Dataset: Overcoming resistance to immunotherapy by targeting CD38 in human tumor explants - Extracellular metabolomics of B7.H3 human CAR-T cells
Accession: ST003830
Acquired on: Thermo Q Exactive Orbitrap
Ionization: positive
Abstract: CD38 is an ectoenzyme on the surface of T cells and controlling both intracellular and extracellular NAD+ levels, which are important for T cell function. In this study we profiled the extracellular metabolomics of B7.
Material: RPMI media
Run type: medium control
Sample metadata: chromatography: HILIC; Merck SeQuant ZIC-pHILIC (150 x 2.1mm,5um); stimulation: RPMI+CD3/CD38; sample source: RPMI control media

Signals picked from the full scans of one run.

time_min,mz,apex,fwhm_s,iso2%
7.86,180.069,3.8e5,16,-
7.88,89.035,1.2e6,13,-
7.88,350.162,9.6e5,12,-
7.88,260.197,5.1e5,15,-
7.88,171.149,3.9e5,61,-
7.88,337.161,3.7e5,9,-
7.89,206.103,6.5e5,13,-
7.89,162.126,5.2e5,12,-
7.89,392.288,4.2e5,77,-
7.89,162.089,4.0e5,9,-
7.91,124.087,3.7e6,45,-
7.91,203.103,1.3e6,5,-
7.91,229.093,9.8e5,14,-
7.91,154.098,9.6e5,6,-
7.91,155.082,8.7e5,33,-
7.91,294.155,8.1e5,29,-
7.91,215.103,6.8e5,22,-
7.91,212.067,5.4e5,14,-
7.91,173.103,5.0e5,59,-
7.91,261.145,4.2e5,16,-
7.91,274.140,3.8e5,26,-
7.93,264.127,2.8e6,15,-
7.93,356.088,1.7e6,13,-
7.93,251.075,1.0e6,12,-
7.93,202.071,9.9e5,25,-
7.93,220.101,6.6e5,17,-
7.93,325.089,4.7e5,8,-
7.93,239.114,4.7e5,13,-
7.93,385.004,4.6e5,25,-
7.93,156.066,4.3e5,9,-
7.93,532.184,4.2e5,10,-
7.93,312.110,3.9e5,18,-
7.95,112.076,2.7e6,6,-
7.95,550.195,1.6e6,14,-
7.95,451.173,1.1e6,10,-
7.95,250.051,7.9e5,24,-
7.95,191.103,7.1e5,16,-
7.95,261.121,5.9e5,20,-
7.95,257.027,5.6e5,14,-
7.95,155.045,4.4e5,10,-
7.95,260.124,4.3e5,9,-
7.95,549.198,3.8e5,10,-
7.95,190.119,3.5e5,10,-
7.97,270.145,4.9e5,7,-
7.97,218.114,4.7e5,18,-
7.97,177.087,4.3e5,22,-
7.99,578.155,1.5e6,11,-
7.99,175.100,9.6e5,8,-
7.99,244.079,8.7e5,11,-
7.99,469.080,8.5e5,13,-
7.99,488.179,6.2e5,14,-
7.99,379.121,5.5e5,9,-
7.99,175.097,5.5e5,6,-
7.99,97.029,4.7e5,15,-
7.99,281.030,4.6e5,15,-
7.99,297.078,4.0e5,15,-
8.01,579.152,2.8e6,10,-
8.01,250.092,2.0e6,29,-
8.01,406.080,2.0e6,13,-
8.01,129.102,1.2e6,16,-
8.01,595.126,7.5e5,10,-
8.01,165.051,6.1e5,21,-
8.01,594.129,4.4e5,10,-
8.01,759.215,3.8e5,8,-
8.03,385.150,3.5e6,14,-
8.03,130.086,2.6e6,6,-
8.03,145.050,2.1e6,15,-
8.03,197.090,1.8e6,16,-
8.03,85.028,1.8e6,15,-
8.03,127.039,1.7e6,14,-
8.03,495.076,1.6e6,14,-
8.03,243.098,1.4e6,15,-
8.03,413.084,1.3e6,15,-
8.03,368.136,9.0e5,13,-
8.03,194.118,8.9e5,64,-
8.03,157.097,8.0e5,16,-
8.03,494.080,7.8e5,15,-
8.03,307.026,7.3e5,22,-
8.03,277.089,6.0e5,10,-
8.03,166.071,5.6e5,17,-
8.03,394.083,5.4e5,23,-
8.03,462.153,5.3e5,15,-
8.03,234.097,5.1e5,33,-
8.03,376.102,5.0e5,10,-
8.03,358.125,4.7e5,13,-
8.03,573.054,4.5e5,20,-
8.03,489.124,4.3e5,18,-
8.03,601.134,4.1e5,9,-
8.03,278.087,3.9e5,16,-
8.03,174.040,3.9e5,21,-
8.03,657.129,3.6e5,10,-
8.03,305.146,3.6e5,15,-
8.05,147.022,2.6e6,18,-
8.05,176.105,1.4e6,15,-
8.05,156.102,1.3e6,14,-
8.05,216.098,1.2e6,9,-
8.05,490.121,9.9e5,17,-
8.05,302.135,6.8e5,24,-
8.05,163.060,6.0e5,15,-
8.05,333.099,5.7e5,11,-
8.05,207.098,5.7e5,14,-
8.05,574.196,4.6e5,15,-
8.05,520.145,4.5e5,10,-
8.05,301.075,3.7e5,21,-
8.07,195.038,1.8e6,12,-
8.07,175.115,8.5e5,8,-
8.09,106.086,2.7e6,18,-
8.09,310.113,2.5e6,14,-
8.09,287.081,2.1e6,12,-
8.09,472.184,1.4e6,10,-
8.09,175.100,1.2e6,14,-
8.09,302.071,1.2e6,21,-
8.09,382.152,8.0e5,14,-
8.09,192.102,4.2e5,20,-
8.09,471.187,4.0e5,13,-
8.09,216.113,4.0e5,37,-
8.10,332.095,2.7e6,14,-
8.10,156.029,1.4e6,22,-
8.10,155.045,1.1e6,14,-
8.10,258.108,1.0e6,14,-
8.10,222.043,9.0e5,15,-
8.10,240.108,5.0e5,9,-
8.10,380.048,4.8e5,23,-
8.10,348.069,4.8e5,13,-
8.10,225.098,4.3e5,20,-
8.10,178.123,3.9e5,69,-
8.12,248.124,3.7e5,26,-
8.14,188.092,6.7e5,10,-
8.16,392.193,3.0e6,12,-
8.16,241.130,2.9e6,16,-
8.16,951.045,1.9e6,22,-
8.16,329.062,9.3e5,12,-
8.16,318.130,8.6e5,13,-
8.16,246.108,8.4e5,14,-
8.16,84.081,6.4e5,18,-
8.16,306.057,3.6e5,12,-
8.18,349.052,2.4e6,12,-
8.18,166.046,5.9e5,7,-
8.18,341.084,4.1e5,8,-
8.18,251.988,3.6e5,39,-
8.20,203.139,7.7e5,23,-
8.20,950.489,5.6e5,17,-
8.22,950.711,1.7e6,22,-
8.22,292.085,1.4e6,10,-
8.22,244.064,9.8e5,9,-
8.22,186.076,7.6e5,23,-
8.22,311.037,4.4e5,15,-
8.22,230.085,4.1e5,12,-
8.24,159.077,2.0e6,13,-
8.24,310.096,1.9e6,13,-
8.24,173.092,1.2e6,14,-
8.24,261.054,5.3e5,9,-
8.26,261.108,1.8e6,13,-
8.26,198.088,1.1e6,14,-
8.26,158.154,7.0e5,59,-
8.26,271.092,4.3e5,25,-
8.26,296.073,4.1e5,15,-
8.26,365.174,3.9e5,28,-
8.26,141.030,3.7e5,26,-
8.26,856.142,3.6e5,12,-
8.28,232.082,3.5e6,13,-
8.28,142.074,1.8e6,14,-
8.28,229.130,1.7e6,18,-
8.28,951.378,1.1e6,10,-
8.28,149.024,9.5e5,62,-
8.28,855.840,5.4e5,18,-
8.28,166.042,4.3e5,12,-
8.28,140.071,3.7e5,24,-
8.30,231.145,1.9e6,13,-
8.30,301.139,5.4e5,20,-
8.30,855.940,4.4e5,9,-
8.30,142.576,4.1e5,10,-
8.30,245.077,3.5e5,23,-
8.32,950.823,1.8e6,23,-
8.32,123.041,1.7e6,61,-
8.32,950.600,1.3e6,29,-
8.32,148.043,7.6e5,14,-
8.32,457.149,5.0e5,10,-
8.32,174.063,4.0e5,12,-
8.34,74.024,2.8e6,13,-
8.34,75.026,2.3e6,12,-
8.34,242.066,1.9e6,10,-
8.34,167.053,1.9e6,13,-
8.34,154.044,9.8e5,14,-
8.34,300.645,7.8e5,31,-
8.34,331.099,6.3e5,8,-
8.34,255.134,6.0e5,16,-
8.34,158.056,4.9e5,15,-
8.34,131.016,4.3e5,12,-
8.34,705.656,4.3e5,9,-
8.35,238.071,3.1e6,14,-
8.35,291.640,2.8e6,47,-
8.35,330.059,1.7e6,13,-
8.35,204.009,1.3e6,9,-
8.35,167.050,5.5e5,13,-
8.35,171.064,5.3e5,15,-
8.35,377.141,4.9e5,10,-
8.35,210.017,3.6e5,9,-
8.35,504.150,3.6e5,6,-
8.35,246.082,3.6e5,8,-
8.37,226.071,1.1e6,24,-
8.37,308.046,8.3e5,12,-
8.37,164.067,8.2e5,50,-
8.37,408.060,7.5e5,13,-
8.37,165.998,4.5e5,12,-
8.39,309.042,3.1e6,12,-
8.39,440.157,2.3e6,12,-
8.39,395.133,2.2e6,9,-
8.39,373.151,1.1e6,10,-
8.39,303.090,8.4e5,13,-
8.39,697.995,8.0e5,20,-
8.39,494.152,7.3e5,8,-
8.39,499.108,7.2e5,10,-
8.39,286.064,6.8e5,12,-
8.39,382.064,5.7e5,10,-
8.39,387.019,5.5e5,10,-
8.39,233.028,4.1e5,10,-
8.39,411.107,4.1e5,8,-
8.39,354.103,4.0e5,26,-
8.39,384.167,3.9e5,14,-
8.39,372.155,3.5e5,9,-
8.41,304.087,3.3e6,13,-
8.41,287.060,2.7e6,12,-
8.41,394.137,7.0e5,8,-
8.41,251.039,6.2e5,10,-
8.41,296.097,5.8e5,16,-
8.41,390.178,4.9e5,9,-
8.41,498.111,4.3e5,9,-
8.43,279.119,1.3e6,13,-
8.43,163.072,4.5e5,14,-
8.43,407.064,3.5e5,10,-
8.45,276.144,2.5e6,10,-
8.45,104.107,1.8e6,5,-
8.45,225.048,9.4e5,8,-
8.45,218.077,7.6e5,9,-
8.45,385.136,6.7e5,10,-
8.45,199.083,5.7e5,9,-
8.45,226.082,5.3e5,36,-
8.45,196.061,5.2e5,12,-
8.45,190.119,4.8e5,12,-
8.47,221.113,3.6e5,14,-
8.49,185.056,3.3e6,12,-
8.49,192.087,2.9e6,12,-
8.49,259.140,2.3e6,13,-
8.49,167.045,1.5e6,10,-
8.49,137.035,1.0e6,10,-
8.49,169.061,8.1e5,10,-
8.49,227.066,5.7e5,8,-
8.49,252.108,5.4e5,10,-
8.49,130.098,5.2e5,16,-
8.49,175.085,3.8e5,9,-
8.49,448.110,3.7e5,5,-
8.49,279.058,3.6e5,8,-
8.49,278.134,3.6e5,8,-
8.51,277.103,3.3e6,13,-
8.51,256.093,3.3e6,10,-
8.51,160.061,2.1e6,11,-
8.51,405.190,1.5e6,32,-
8.51,344.135,1.5e6,9,-
8.51,222.097,1.4e6,9,-
8.51,127.050,1.2e6,11,-
8.51,172.061,1.1e6,14,-
8.51,333.093,1.1e6,13,-
8.51,258.110,1.1e6,13,-
8.51,327.109,8.5e5,8,-
8.51,303.119,7.4e5,11,-
8.51,213.087,6.8e5,17,-
8.51,244.092,6.1e5,9,-
8.51,249.054,5.8e5,9,-
8.51,186.160,4.2e5,74,-
8.51,290.123,4.1e5,62,-
8.53,326.089,7.5e5,7,-
8.53,199.071,7.3e5,9,-
8.53,211.019,4.0e5,7,-
8.55,129.066,1.9e6,11,-
8.55,287.135,1.2e6,11,-
8.55,298.094,1.2e6,7,-
8.55,349.091,1.1e6,7,-
8.55,207.098,7.0e5,13,-
8.55,109.076,5.8e5,13,-
8.55,248.076,5.2e5,15,-
8.55,190.071,4.7e5,11,-
8.55,102.091,4.4e5,7,-
8.55,303.049,4.4e5,6,-
8.55,331.044,3.6e5,5,-
8.57,114.091,3.3e6,63,-
8.57,239.139,3.2e6,18,-
8.57,189.087,2.9e6,11,-
8.57,147.077,2.8e6,10,-
8.57,275.087,2.4e6,9,-
8.57,262.129,2.2e6,10,-
8.57,143.045,2.0e6,7,-
8.57,201.087,1.5e6,28,-
8.57,191.066,1.0e6,22,-
8.57,166.071,9.4e5,10,-
8.57,164.055,9.0e5,11,-
8.57,228.098,7.9e5,25,-
8.57,325.052,6.9e5,8,-
8.57,260.124,6.4e5,15,-
8.57,220.082,6.2e5,13,-
8.57,698.663,5.5e5,24,-
8.57,142.050,5.0e5,18,-
8.57,208.082,4.8e5,10,-
8.57,209.056,4.4e5,7,-
8.57,177.088,4.2e5,17,-
8.57,146.045,3.9e5,14,-
8.57,128.034,3.9e5,15,-
8.57,115.075,3.9e5,22,-
8.57,164.092,3.7e5,16,-
8.57,261.156,3.6e5,17,-
8.58,246.097,3.6e6,9,-
8.58,241.130,3.2e6,10,-
8.58,347.076,3.0e6,7,-
8.58,393.117,1.4e6,6,-
8.58,363.050,1.1e6,5,-
8.58,166.090,1.0e6,11,-
8.58,233.063,8.9e5,7,-
8.58,346.079,7.9e5,5,-
8.58,377.086,7.5e5,8,-
8.58,375.071,6.8e5,6,-
8.58,202.071,6.7e5,16,-
8.58,216.087,6.0e5,10,-
8.58,112.039,5.5e5,10,-
8.58,215.066,5.0e5,9,-
8.58,218.066,4.5e5,11,-
8.58,392.120,4.5e5,5,-
8.58,313.151,4.3e5,13,-
8.58,190.144,4.2e5,6,-
8.58,304.101,3.9e5,8,-
8.58,192.050,3.7e5,20,-
8.60,187.108,3.6e6,10,-
8.60,307.026,3.1e6,6,-
8.60,341.124,2.1e6,6,-
8.60,204.087,1.7e6,10,-
8.60,390.106,1.7e6,7,-
8.60,286.140,1.4e6,11,-
8.60,372.131,1.0e6,7,-
8.60,388.162,9.0e5,8,-
8.60,306.030,8.9e5,6,-
8.60,382.152,6.9e5,6,-
8.60,323.000,5.8e5,6,-
8.60,183.087,5.6e5,10,-
8.60,346.124,5.3e5,14,-
8.60,494.080,5.2e5,5,-
8.60,369.119,5.1e5,8,-
8.60,289.055,4.7e5,18,-
8.60,302.098,3.9e5,10,-
8.60,406.080,3.6e5,7,-
8.62,370.115,2.0e6,7,-
8.62,407.076,1.5e6,7,-
8.62,307.066,1.0e6,21,-
8.62,495.078,9.3e5,6,-
8.62,305.098,6.7e5,10,-
8.62,470.168,6.5e5,6,-
8.62,245.066,5.0e5,22,-
8.62,446.094,4.7e5,6,-
8.62,273.108,4.4e5,20,-
8.62,303.069,3.6e5,10,-
8.64,490.121,1.4e6,6,-
8.64,489.124,8.3e5,7,-
8.66,104.103,2.3e6,5,-
8.66,173.056,9.6e5,20,-
8.66,368.136,6.6e5,13,-
8.66,246.061,6.5e5,9,-
8.66,227.055,5.5e5,13,-
8.66,147.040,4.5e5,9,-
8.66,248.113,4.4e5,11,-
8.66,280.043,3.6e5,9,-
8.68,301.075,2.0e6,9,-
8.68,156.029,1.2e6,17,-
8.68,191.103,1.2e6,13,-
8.68,299.135,6.9e5,14,-
8.68,263.087,6.8e5,14,-
8.68,315.088,6.5e5,9,-
8.68,142.123,6.4e5,19,-
8.68,333.099,6.4e5,9,-
8.68,574.196,4.0e5,6,-
8.70,351.158,1.8e6,11,-
8.76,184.133,8.1e5,13,-
8.76,192.102,6.9e5,11,-
8.76,385.136,5.4e5,10,-
8.78,186.149,1.6e6,14,-
8.78,283.050,1.5e6,17,-
8.78,133.074,1.4e6,7,-
8.78,104.099,9.2e5,8,-
8.78,142.086,7.5e5,18,-
8.78,505.049,6.3e5,17,-
8.78,160.043,6.0e5,27,-
8.79,448.051,3.7e6,18,-
8.79,177.044,2.0e6,18,-
8.79,137.046,1.6e6,23,-
8.79,450.048,1.4e6,21,-
8.79,712.067,1.3e6,17,-
8.79,104.095,1.0e6,9,-
8.79,104.118,1.0e6,11,-
8.79,256.093,9.6e5,17,-
8.79,389.056,9.5e5,19,-
8.79,170.118,7.9e5,19,-
8.79,662.061,7.0e5,18,-
8.79,234.149,5.0e5,10,-
